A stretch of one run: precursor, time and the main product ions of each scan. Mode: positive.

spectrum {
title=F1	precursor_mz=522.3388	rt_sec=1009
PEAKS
Mz 86.095 Int 65
Mz 104.107 Int 539
Mz 105.108 Int 57
Mz 184.073 Int 999
Mz 185.072 Int 77
Mz 258.100 Int 61
Mz 504.351 Int 83
Mz 505.351 Int 49
}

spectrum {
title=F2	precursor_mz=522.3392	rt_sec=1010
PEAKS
Mz 86.098 Int 60
Mz 104.108 Int 688
Mz 184.073 Int 999
Mz 185.072 Int 45
Mz 504.338 Int 49
}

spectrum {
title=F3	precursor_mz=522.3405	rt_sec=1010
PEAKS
Mz 86.095 Int 50
Mz 104.107 Int 601
Mz 105.109 Int 69
Mz 184.073 Int 999
Mz 185.072 Int 63
Mz 504.340 Int 61
}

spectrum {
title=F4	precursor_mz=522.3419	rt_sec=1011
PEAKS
Mz 86.100 Int 93
Mz 104.108 Int 658
Mz 105.107 Int 57
Mz 184.074 Int 999
Mz 185.078 Int 103
Mz 339.288 Int 55
Mz 504.340 Int 104
Mz 504.390 Int 50
Mz 505.335 Int 48
}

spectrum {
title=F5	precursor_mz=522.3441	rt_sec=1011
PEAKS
Mz 86.098 Int 47
Mz 104.107 Int 756
Mz 184.074 Int 999
Mz 185.081 Int 88
Mz 258.106 Int 36
Mz 258.136 Int 44
Mz 504.346 Int 67
}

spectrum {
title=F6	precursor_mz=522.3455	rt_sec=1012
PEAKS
Mz 86.097 Int 39
Mz 104.107 Int 600
Mz 105.108 Int 40
Mz 184.074 Int 999
Mz 185.082 Int 75
Mz 258.104 Int 42
Mz 504.348 Int 68
Mz 505.351 Int 38
}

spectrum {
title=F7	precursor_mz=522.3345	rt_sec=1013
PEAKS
Mz 86.095 Int 46
Mz 104.107 Int 712
Mz 105.109 Int 53
Mz 184.073 Int 999
Mz 185.080 Int 52
Mz 258.109 Int 40
Mz 504.337 Int 87
Mz 505.411 Int 35
}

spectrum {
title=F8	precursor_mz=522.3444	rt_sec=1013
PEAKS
Mz 83.083 Int 37
Mz 86.094 Int 72
Mz 104.108 Int 671
Mz 184.072 Int 999
Mz 185.076 Int 72
Mz 258.105 Int 43
Mz 339.283 Int 48
Mz 504.352 Int 62
}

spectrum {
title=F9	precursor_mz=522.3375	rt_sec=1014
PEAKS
Mz 86.096 Int 101
Mz 104.107 Int 773
Mz 184.074 Int 999
Mz 185.071 Int 63
Mz 339.307 Int 33
Mz 504.336 Int 68
}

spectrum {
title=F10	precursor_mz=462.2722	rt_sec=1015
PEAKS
Mz 69.071 Int 50
Mz 147.082 Int 100
Mz 161.098 Int 46
Mz 177.056 Int 97
Mz 188.112 Int 54
Mz 189.053 Int 79
Mz 191.069 Int 999
Mz 192.072 Int 101
Mz 201.136 Int 54
Mz 203.067 Int 170
Mz 205.089 Int 94
Mz 206.087 Int 64
Mz 217.084 Int 86
Mz 219.095 Int 51
Mz 231.098 Int 165
Mz 245.112 Int 121
Mz 247.132 Int 74
Mz 259.140 Int 131
Mz 273.149 Int 51
Mz 297.174 Int 45
Mz 313.178 Int 52
Mz 313.238 Int 44
Mz 315.190 Int 89
Mz 444.275 Int 47
}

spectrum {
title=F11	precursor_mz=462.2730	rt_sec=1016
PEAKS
Mz 69.071 Int 66
Mz 111.116 Int 82
Mz 125.147 Int 31
Mz 147.078 Int 41
Mz 177.057 Int 77
Mz 189.053 Int 69
Mz 191.071 Int 999
Mz 192.074 Int 135
Mz 203.070 Int 85
Mz 205.085 Int 154
Mz 206.095 Int 32
Mz 217.084 Int 93
Mz 219.096 Int 42
Mz 231.106 Int 111
Mz 245.116 Int 98
Mz 259.135 Int 78
Mz 271.201 Int 36
Mz 297.186 Int 49
Mz 313.177 Int 30
Mz 315.202 Int 54
}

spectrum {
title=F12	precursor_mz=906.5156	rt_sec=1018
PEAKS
Mz 191.074 Int 157
Mz 206.090 Int 36
Mz 315.196 Int 773
Mz 316.200 Int 203
Mz 317.207 Int 38
Mz 445.265 Int 70
Mz 462.284 Int 999
Mz 463.290 Int 311
Mz 464.294 Int 52
}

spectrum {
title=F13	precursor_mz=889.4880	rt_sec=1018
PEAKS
Mz 71.080 Int 32
Mz 191.068 Int 299
Mz 205.083 Int 78
Mz 247.132 Int 40
Mz 297.185 Int 49
Mz 314.934 Int 32
Mz 315.196 Int 999
Mz 316.193 Int 176
Mz 317.212 Int 55
Mz 427.243 Int 42
Mz 446.264 Int 36
Mz 611.485 Int 36
Mz 724.404 Int 38
}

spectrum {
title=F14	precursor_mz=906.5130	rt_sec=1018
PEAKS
Mz 191.070 Int 72
Mz 205.102 Int 35
Mz 315.193 Int 767
Mz 316.197 Int 199
Mz 445.260 Int 66
Mz 462.282 Int 999
Mz 463.290 Int 353
Mz 464.275 Int 51
Mz 563.438 Int 33
}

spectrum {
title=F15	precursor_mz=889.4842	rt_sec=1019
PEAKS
Mz 111.113 Int 52
Mz 191.072 Int 402
Mz 192.090 Int 57
Mz 203.075 Int 55
Mz 205.092 Int 76
Mz 259.136 Int 57
Mz 297.190 Int 91
Mz 315.195 Int 999
Mz 316.194 Int 277
Mz 427.259 Int 69
Mz 445.267 Int 37
}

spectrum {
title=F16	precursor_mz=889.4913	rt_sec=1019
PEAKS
Mz 111.129 Int 35
Mz 191.070 Int 398
Mz 205.091 Int 160
Mz 205.140 Int 41
Mz 217.102 Int 39
Mz 231.110 Int 37
Mz 245.126 Int 76
Mz 247.136 Int 42
Mz 259.129 Int 62
Mz 297.180 Int 51
Mz 315.195 Int 999
Mz 316.197 Int 175
Mz 316.238 Int 125
Mz 317.188 Int 47
Mz 428.294 Int 59
Mz 445.256 Int 42
Mz 523.351 Int 42
}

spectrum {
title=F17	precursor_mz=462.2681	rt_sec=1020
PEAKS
Mz 83.083 Int 30
Mz 123.116 Int 36
Mz 147.086 Int 35
Mz 161.095 Int 40
Mz 177.057 Int 70
Mz 191.071 Int 999
Mz 192.073 Int 120
Mz 201.127 Int 42
Mz 203.071 Int 110
Mz 205.086 Int 190
Mz 217.086 Int 71
Mz 219.102 Int 54
Mz 231.098 Int 88
Mz 245.117 Int 121
Mz 247.130 Int 69
Mz 259.128 Int 90
Mz 315.190 Int 120
}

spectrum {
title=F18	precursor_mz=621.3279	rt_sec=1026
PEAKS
Mz 111.114 Int 79
Mz 177.058 Int 45
Mz 189.056 Int 45
Mz 191.071 Int 999
Mz 192.075 Int 113
Mz 203.068 Int 190
Mz 205.088 Int 155
Mz 206.090 Int 45
Mz 218.090 Int 50
Mz 219.100 Int 43
Mz 231.100 Int 97
Mz 243.142 Int 73
Mz 245.116 Int 111
Mz 247.132 Int 50
Mz 259.139 Int 87
Mz 271.134 Int 260
Mz 272.137 Int 45
Mz 272.178 Int 37
Mz 273.165 Int 84
Mz 289.142 Int 181
Mz 295.164 Int 60
Mz 297.187 Int 76
Mz 315.195 Int 311
Mz 316.203 Int 116
Mz 404.101 Int 38
Mz 567.301 Int 40
Mz 568.318 Int 47
Mz 585.323 Int 86
Mz 585.445 Int 37
Mz 586.342 Int 40
Mz 605.454 Int 37
}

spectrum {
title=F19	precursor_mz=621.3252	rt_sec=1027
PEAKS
Mz 111.122 Int 43
Mz 177.060 Int 44
Mz 189.053 Int 60
Mz 191.070 Int 999
Mz 192.073 Int 70
Mz 203.069 Int 73
Mz 205.088 Int 270
Mz 206.098 Int 41
Mz 219.099 Int 44
Mz 219.132 Int 68
Mz 227.143 Int 52
Mz 231.104 Int 123
Mz 245.118 Int 108
Mz 247.117 Int 67
Mz 247.152 Int 54
Mz 248.124 Int 40
Mz 253.126 Int 50
Mz 254.121 Int 36
Mz 259.137 Int 90
Mz 271.132 Int 260
Mz 272.144 Int 75
Mz 272.196 Int 42
Mz 272.233 Int 36
Mz 273.142 Int 36
Mz 287.205 Int 37
Mz 289.145 Int 171
Mz 290.140 Int 33
Mz 290.173 Int 49
Mz 297.179 Int 139
Mz 309.210 Int 48
Mz 315.194 Int 297
Mz 316.200 Int 38
Mz 567.306 Int 44
Mz 585.308 Int 120
Mz 586.308 Int 34
Mz 603.318 Int 51
}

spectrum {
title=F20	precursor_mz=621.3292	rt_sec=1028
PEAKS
Mz 83.082 Int 45
Mz 111.117 Int 66
Mz 177.053 Int 49
Mz 189.051 Int 66
Mz 191.070 Int 999
Mz 192.076 Int 114
Mz 203.073 Int 56
Mz 205.090 Int 134
Mz 217.085 Int 40
Mz 219.105 Int 51
Mz 227.140 Int 37
Mz 229.116 Int 47
Mz 231.105 Int 137
Mz 245.118 Int 97
Mz 253.123 Int 35
Mz 259.126 Int 126
Mz 271.130 Int 318
Mz 271.194 Int 69
Mz 272.136 Int 66
Mz 273.143 Int 57
Mz 289.143 Int 196
Mz 290.146 Int 50
Mz 297.187 Int 67
Mz 298.181 Int 35
Mz 315.196 Int 169
Mz 316.196 Int 77
Mz 316.248 Int 37
Mz 550.357 Int 30
Mz 567.309 Int 35
Mz 585.317 Int 50
Mz 603.353 Int 55
}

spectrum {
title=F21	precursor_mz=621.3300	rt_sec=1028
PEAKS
Mz 69.071 Int 50
Mz 109.103 Int 33
Mz 111.117 Int 103
Mz 189.053 Int 66
Mz 191.071 Int 999
Mz 192.075 Int 147
Mz 203.072 Int 124
Mz 204.072 Int 65
Mz 205.084 Int 277
Mz 215.141 Int 45
Mz 217.085 Int 94
Mz 219.104 Int 59
Mz 227.139 Int 40
Mz 231.100 Int 106
Mz 243.141 Int 53
Mz 245.120 Int 90
Mz 245.184 Int 35
Mz 247.175 Int 39
Mz 253.124 Int 42
Mz 259.132 Int 70
Mz 271.133 Int 359
Mz 271.184 Int 122
Mz 272.139 Int 75
Mz 272.213 Int 32
Mz 273.152 Int 45
Mz 289.144 Int 144
Mz 289.214 Int 39
Mz 297.179 Int 40
Mz 315.198 Int 220
Mz 316.200 Int 76
Mz 407.213 Int 35
Mz 567.319 Int 36
Mz 585.318 Int 42
Mz 585.394 Int 57
Mz 586.321 Int 40
Mz 587.333 Int 32
}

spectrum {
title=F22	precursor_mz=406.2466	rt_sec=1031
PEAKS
Mz 111.119 Int 60
Mz 145.065 Int 58
Mz 147.081 Int 105
Mz 161.091 Int 64
Mz 163.046 Int 55
Mz 177.059 Int 222
Mz 187.128 Int 62
Mz 191.072 Int 999
Mz 192.078 Int 117
Mz 203.072 Int 160
Mz 204.079 Int 106
Mz 205.088 Int 141
Mz 206.079 Int 76
Mz 217.085 Int 80
Mz 219.096 Int 80
Mz 231.102 Int 176
Mz 242.124 Int 65
Mz 245.127 Int 97
Mz 247.131 Int 73
Mz 259.129 Int 78
Mz 271.197 Int 56
Mz 273.146 Int 75
Mz 297.202 Int 64
Mz 315.192 Int 127
}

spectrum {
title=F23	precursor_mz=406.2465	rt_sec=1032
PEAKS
Mz 69.067 Int 91
Mz 129.095 Int 71
Mz 133.065 Int 77
Mz 145.061 Int 54
Mz 147.080 Int 57
Mz 161.102 Int 45
Mz 172.085 Int 50
Mz 177.057 Int 153
Mz 187.116 Int 52
Mz 188.108 Int 45
Mz 189.052 Int 77
Mz 191.073 Int 999
Mz 192.071 Int 175
Mz 203.070 Int 248
Mz 204.073 Int 62
Mz 205.085 Int 190
Mz 213.093 Int 49
Mz 215.143 Int 80
Mz 217.093 Int 94
Mz 231.102 Int 163
Mz 245.109 Int 78
Mz 247.127 Int 102
Mz 259.136 Int 84
Mz 273.152 Int 61
Mz 297.201 Int 72
Mz 315.155 Int 69
Mz 315.197 Int 125
Mz 316.194 Int 53
}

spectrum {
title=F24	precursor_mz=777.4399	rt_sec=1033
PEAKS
Mz 111.117 Int 75
Mz 123.111 Int 44
Mz 177.059 Int 53
Mz 189.054 Int 81
Mz 191.070 Int 590
Mz 192.073 Int 105
Mz 203.071 Int 67
Mz 205.081 Int 165
Mz 217.088 Int 41
Mz 219.111 Int 52
Mz 231.108 Int 81
Mz 245.119 Int 72
Mz 247.125 Int 45
Mz 259.132 Int 122
Mz 260.139 Int 39
Mz 297.179 Int 53
Mz 315.195 Int 999
Mz 315.367 Int 36
Mz 316.196 Int 377
Mz 317.206 Int 54
Mz 344.424 Int 36
Mz 345.237 Int 53
Mz 371.218 Int 71
}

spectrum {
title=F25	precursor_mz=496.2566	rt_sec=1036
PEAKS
Mz 111.119 Int 44
Mz 123.119 Int 37
Mz 147.076 Int 35
Mz 166.062 Int 67
Mz 177.051 Int 94
Mz 180.098 Int 70
Mz 184.073 Int 188
Mz 189.046 Int 75
Mz 191.069 Int 999
Mz 192.074 Int 158
Mz 203.063 Int 94
Mz 204.080 Int 47
Mz 205.089 Int 241
Mz 206.082 Int 51
Mz 217.084 Int 59
Mz 219.097 Int 65
Mz 219.153 Int 35
Mz 227.106 Int 35
Mz 231.106 Int 81
Mz 245.121 Int 170
Mz 246.119 Int 40
Mz 247.144 Int 36
Mz 259.131 Int 73
Mz 260.136 Int 35
Mz 282.188 Int 38
Mz 297.188 Int 58
Mz 315.204 Int 90
Mz 316.199 Int 55
Mz 478.320 Int 42
}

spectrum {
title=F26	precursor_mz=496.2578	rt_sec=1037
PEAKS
Mz 69.071 Int 46
Mz 86.096 Int 56
Mz 104.108 Int 91
Mz 177.055 Int 119
Mz 184.067 Int 118
Mz 189.054 Int 69
Mz 191.070 Int 999
Mz 192.075 Int 165
Mz 203.069 Int 109
Mz 204.071 Int 31
Mz 205.083 Int 169
Mz 206.086 Int 43
Mz 213.081 Int 31
Mz 217.087 Int 81
Mz 219.100 Int 88
Mz 223.156 Int 31
Mz 231.097 Int 96
Mz 232.107 Int 31
Mz 245.116 Int 78
Mz 247.131 Int 46
Mz 259.132 Int 32
Mz 271.198 Int 36
Mz 273.148 Int 38
Mz 297.179 Int 74
Mz 315.192 Int 177
Mz 316.196 Int 79
}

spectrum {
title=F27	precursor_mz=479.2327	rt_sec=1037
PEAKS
Mz 111.117 Int 118
Mz 147.076 Int 112
Mz 148.087 Int 64
Mz 161.093 Int 64
Mz 177.059 Int 78
Mz 189.063 Int 80
Mz 191.072 Int 999
Mz 192.077 Int 96
Mz 203.072 Int 57
Mz 205.083 Int 207
Mz 206.088 Int 50
Mz 217.084 Int 101
Mz 219.103 Int 50
Mz 231.103 Int 145
Mz 245.118 Int 95
Mz 259.138 Int 117
Mz 273.143 Int 54
Mz 297.183 Int 62
Mz 315.189 Int 259
Mz 315.331 Int 54
Mz 317.191 Int 51
}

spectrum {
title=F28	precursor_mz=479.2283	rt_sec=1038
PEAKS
Mz 69.069 Int 104
Mz 71.086 Int 69
Mz 83.082 Int 43
Mz 147.076 Int 41
Mz 159.077 Int 85
Mz 161.095 Int 64
Mz 177.050 Int 135
Mz 189.059 Int 52
Mz 191.070 Int 999
Mz 192.071 Int 146
Mz 203.066 Int 163
Mz 205.086 Int 146
Mz 206.085 Int 52
Mz 217.092 Int 43
Mz 219.107 Int 72
Mz 231.102 Int 69
Mz 232.098 Int 55
Mz 245.113 Int 54
Mz 246.129 Int 43
Mz 247.132 Int 54
Mz 259.132 Int 77
Mz 271.194 Int 40
Mz 297.184 Int 90
Mz 315.199 Int 185
Mz 316.184 Int 66
}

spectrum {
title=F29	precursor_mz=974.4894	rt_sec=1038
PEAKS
Mz 191.075 Int 83
Mz 219.098 Int 31
Mz 315.193 Int 999
Mz 315.333 Int 37
Mz 316.201 Int 175
Mz 317.194 Int 43
Mz 317.243 Int 39
Mz 462.227 Int 30
Mz 479.235 Int 192
Mz 480.240 Int 59
Mz 496.264 Int 528
Mz 497.281 Int 215
Mz 498.278 Int 53
Mz 605.401 Int 43
}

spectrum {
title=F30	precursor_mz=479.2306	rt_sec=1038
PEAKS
Mz 69.070 Int 96
Mz 69.095 Int 46
Mz 91.907 Int 46
Mz 125.129 Int 44
Mz 147.081 Int 36
Mz 151.034 Int 33
Mz 159.080 Int 46
Mz 173.061 Int 46
Mz 175.104 Int 38
Mz 177.054 Int 94
Mz 179.063 Int 44
Mz 185.050 Int 54
Mz 187.114 Int 36
Mz 189.047 Int 114
Mz 190.060 Int 40
Mz 191.070 Int 999
Mz 191.154 Int 36
Mz 192.071 Int 136
Mz 203.072 Int 96
Mz 205.086 Int 190
Mz 206.098 Int 34
Mz 217.085 Int 69
Mz 225.134 Int 33
Mz 231.100 Int 138
Mz 245.117 Int 93
Mz 259.128 Int 54
Mz 273.142 Int 47
Mz 297.188 Int 45
Mz 315.195 Int 161
Mz 316.198 Int 60
Mz 373.175 Int 35
}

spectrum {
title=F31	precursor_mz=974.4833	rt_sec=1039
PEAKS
Mz 125.137 Int 40
Mz 191.071 Int 70
Mz 195.082 Int 35
Mz 315.195 Int 999
Mz 316.202 Int 201
Mz 317.199 Int 64
Mz 479.248 Int 282
Mz 480.233 Int 86
Mz 481.212 Int 34
Mz 496.269 Int 709
Mz 496.410 Int 41
Mz 497.266 Int 237
Mz 497.356 Int 79
Mz 498.278 Int 55
}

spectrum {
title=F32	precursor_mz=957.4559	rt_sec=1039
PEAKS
Mz 191.075 Int 261
Mz 192.078 Int 55
Mz 205.086 Int 47
Mz 245.116 Int 49
Mz 283.189 Int 34
Mz 299.233 Int 31
Mz 315.197 Int 999
Mz 316.198 Int 314
Mz 316.292 Int 31
Mz 461.237 Int 70
Mz 479.249 Int 55
}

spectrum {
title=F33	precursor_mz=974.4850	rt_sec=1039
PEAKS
Mz 191.074 Int 37
Mz 315.195 Int 999
Mz 316.201 Int 296
Mz 317.192 Int 40
Mz 461.233 Int 37
Mz 479.231 Int 241
Mz 480.227 Int 76
Mz 480.305 Int 53
Mz 496.268 Int 715
Mz 497.265 Int 253
Mz 498.283 Int 35
Mz 720.809 Int 33
}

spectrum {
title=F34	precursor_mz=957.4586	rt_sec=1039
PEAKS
Mz 191.069 Int 249
Mz 192.068 Int 39
Mz 205.086 Int 68
Mz 231.123 Int 44
Mz 259.137 Int 65
Mz 315.195 Int 999
Mz 316.196 Int 242
Mz 479.230 Int 64
}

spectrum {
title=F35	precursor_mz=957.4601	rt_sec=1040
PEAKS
Mz 191.071 Int 243
Mz 205.085 Int 77
Mz 245.121 Int 37
Mz 315.195 Int 999
Mz 316.195 Int 238
Mz 462.238 Int 31
Mz 479.248 Int 63
}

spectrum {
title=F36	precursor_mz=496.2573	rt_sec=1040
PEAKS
Mz 69.068 Int 55
Mz 104.104 Int 35
Mz 111.115 Int 41
Mz 147.075 Int 32
Mz 177.055 Int 93
Mz 184.073 Int 64
Mz 191.070 Int 999
Mz 192.070 Int 146
Mz 203.070 Int 76
Mz 205.088 Int 156
Mz 217.089 Int 36
Mz 219.102 Int 67
Mz 231.103 Int 75
Mz 245.122 Int 73
Mz 247.135 Int 33
Mz 259.129 Int 67
Mz 273.146 Int 40
Mz 297.182 Int 45
Mz 315.197 Int 117
Mz 315.259 Int 30
Mz 316.227 Int 31
}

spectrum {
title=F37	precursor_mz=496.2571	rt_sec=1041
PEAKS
Mz 69.071 Int 36
Mz 147.079 Int 43
Mz 177.060 Int 66
Mz 184.073 Int 52
Mz 189.056 Int 35
Mz 191.071 Int 999
Mz 192.074 Int 131
Mz 201.126 Int 41
Mz 203.071 Int 82
Mz 205.088 Int 123
Mz 217.086 Int 40
Mz 218.093 Int 43
Mz 219.100 Int 63
Mz 231.103 Int 104
Mz 245.118 Int 125
Mz 247.133 Int 62
Mz 259.131 Int 80
Mz 297.177 Int 47
Mz 315.194 Int 113
}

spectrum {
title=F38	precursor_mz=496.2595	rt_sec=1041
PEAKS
Mz 104.109 Int 62
Mz 111.115 Int 52
Mz 177.056 Int 85
Mz 184.070 Int 32
Mz 189.048 Int 44
Mz 191.070 Int 999
Mz 192.076 Int 123
Mz 203.071 Int 71
Mz 205.085 Int 134
Mz 217.082 Int 44
Mz 219.102 Int 99
Mz 231.102 Int 100
Mz 245.115 Int 102
Mz 247.129 Int 34
Mz 259.133 Int 70
Mz 297.175 Int 63
Mz 315.198 Int 73
}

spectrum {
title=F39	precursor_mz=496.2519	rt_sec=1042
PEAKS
Mz 69.070 Int 55
Mz 104.105 Int 43
Mz 123.116 Int 37
Mz 147.082 Int 47
Mz 177.057 Int 116
Mz 184.071 Int 50
Mz 189.056 Int 56
Mz 191.072 Int 999
Mz 192.074 Int 137
Mz 193.076 Int 32
Mz 203.070 Int 90
Mz 205.086 Int 191
Mz 206.092 Int 42
Mz 217.082 Int 85
Mz 219.096 Int 49
Mz 227.101 Int 37
Mz 231.102 Int 120
Mz 232.087 Int 31
Mz 245.121 Int 129
Mz 259.134 Int 95
Mz 271.211 Int 36
Mz 297.182 Int 41
Mz 315.195 Int 75
Mz 316.201 Int 32
}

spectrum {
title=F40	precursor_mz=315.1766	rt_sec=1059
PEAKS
Mz 67.055 Int 165
Mz 81.068 Int 96
Mz 83.091 Int 57
Mz 109.102 Int 999
Mz 118.102 Int 51
Mz 133.067 Int 62
Mz 143.047 Int 58
Mz 143.088 Int 56
Mz 145.059 Int 60
Mz 147.081 Int 62
Mz 159.080 Int 69
Mz 161.099 Int 118
Mz 177.055 Int 53
Mz 187.109 Int 61
Mz 189.089 Int 138
Mz 191.077 Int 71
Mz 201.122 Int 49
Mz 203.075 Int 58
Mz 203.115 Int 65
Mz 207.098 Int 96
Mz 208.120 Int 55
Mz 215.157 Int 53
Mz 231.110 Int 143
Mz 233.114 Int 60
Mz 245.114 Int 88
}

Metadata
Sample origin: Eremophila glabra
Acquired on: micrOTOF-Q II
Sample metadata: setting: eremean; material: leaf extract; phylogenetic clade: h14
Project: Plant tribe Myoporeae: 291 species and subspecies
